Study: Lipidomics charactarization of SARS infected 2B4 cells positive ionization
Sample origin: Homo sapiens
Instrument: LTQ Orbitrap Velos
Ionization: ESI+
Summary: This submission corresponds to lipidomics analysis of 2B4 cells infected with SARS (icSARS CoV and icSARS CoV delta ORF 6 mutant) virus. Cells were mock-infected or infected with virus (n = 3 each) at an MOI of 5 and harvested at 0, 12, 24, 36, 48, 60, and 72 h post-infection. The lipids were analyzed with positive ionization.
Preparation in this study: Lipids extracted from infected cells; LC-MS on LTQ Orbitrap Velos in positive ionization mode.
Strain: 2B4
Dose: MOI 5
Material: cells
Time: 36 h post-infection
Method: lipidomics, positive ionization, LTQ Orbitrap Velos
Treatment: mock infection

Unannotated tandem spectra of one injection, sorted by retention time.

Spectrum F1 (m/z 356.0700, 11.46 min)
(103.0649 1000)|(104.0544 438)|(105.0529 138)|(175.0574 537)|(176.0777 539)|(177.1035 258)|(266.9803 486)|(267.9742 682)|(285.0353 42)|(285.9880 60)|(337.3391 120)|(338.2301 465)|(339.1983 435)|(340.1179 50)

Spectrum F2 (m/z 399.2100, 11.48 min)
(119.0357 1000)|(119.8912 41)|(128.9957 80)|(133.0110 53)|(151.0206 28)|(249.1032 24)|(261.0778 192)|(263.0921 128)|(279.0927 352)|(299.1508 100)|(329.1761 39)|(353.2696 26)|(363.2821 28)|(381.1891 183)

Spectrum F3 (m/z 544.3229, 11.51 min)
(209.1295 93)|(351.9791 134)|(403.2720 244)|(457.2428 112)|(468.3517 93)|(484.3327 88)|(488.2447 116)|(498.2465 115)|(508.4254 84)|(509.2480 292)|(514.3175 256)|(526.2482 902)|(527.2452 1000)|(535.4348 122)

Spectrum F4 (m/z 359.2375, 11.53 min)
(269.0425 52)|(271.0097 91)|(285.0958 91)|(287.1231 59)|(299.1473 117)|(303.1330 317)|(313.1381 145)|(317.1483 93)|(321.2117 80)|(323.2858 81)|(327.1764 78)|(331.1466 107)|(341.1664 1000)|(342.1643 165)

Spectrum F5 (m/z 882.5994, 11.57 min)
(282.9332 113)|(286.9617 129)|(621.4835 127)|(622.5738 445)|(623.6236 182)|(627.6269 100)|(697.6135 188)|(795.5701 1000)|(796.6064 97)|(829.4026 148)|(847.5383 258)|(864.3127 469)|(865.4643 511)|(882.5884 556)

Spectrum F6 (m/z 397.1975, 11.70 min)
(111.0081 24)|(119.0360 1000)|(132.9750 273)|(229.0527 60)|(247.0735 200)|(263.0932 174)|(277.0786 72)|(283.0991 26)|(323.1651 29)|(327.1060 25)|(341.1132 26)|(351.1646 24)|(361.1978 32)|(379.1837 218)

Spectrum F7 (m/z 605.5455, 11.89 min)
(135.0295 24)|(247.1850 58)|(249.1856 24)|(265.1815 316)|(267.2242 132)|(321.2274 60)|(341.2679 28)|(531.4730 54)|(549.4258 20)|(575.2036 81)|(587.2996 82)|(588.2999 34)|(596.7313 34)|(605.5414 1000)

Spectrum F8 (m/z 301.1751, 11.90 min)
(203.0194 59)|(227.0568 47)|(240.1894 44)|(241.1118 83)|(245.0623 179)|(255.1271 176)|(257.2043 43)|(259.1270 69)|(265.1723 65)|(269.0827 58)|(273.1053 156)|(282.2457 86)|(283.1176 1000)|(284.1037 48)

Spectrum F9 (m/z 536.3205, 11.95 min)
(281.0262 157)|(403.1492 40)|(459.2769 36)|(480.2884 229)|(490.0571 32)|(501.2410 1000)|(503.0978 285)|(504.0897 30)|(517.4517 48)|(518.4423 436)|(519.1803 893)|(520.1114 72)|(520.9583 77)|(527.6594 39)

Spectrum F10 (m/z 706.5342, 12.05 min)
(184.0125 1000)|(185.0070 56)|(419.2012 66)|(457.2955 30)|(555.3140 22)|(595.3316 179)|(671.4275 34)|(688.4423 71)|(689.3616 141)

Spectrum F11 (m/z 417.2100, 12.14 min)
(119.0453 1000)|(120.0299 737)|(121.0443 208)|(126.9767 59)|(133.0099 57)|(278.0755 51)|(279.1154 82)|(288.2733 83)|(295.0771 59)|(296.0858 212)|(297.0869 280)|(361.1439 83)|(399.2036 349)|(400.2289 118)

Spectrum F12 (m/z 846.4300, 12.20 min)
(521.5043 57)|(531.3405 79)|(562.3408 77)|(564.0921 176)|(605.6560 63)|(660.5988 80)|(661.6411 1000)|(731.6003 80)|(793.4154 64)|(811.4507 205)|(827.7974 58)|(828.4731 190)|(829.4162 287)|(846.4345 291)
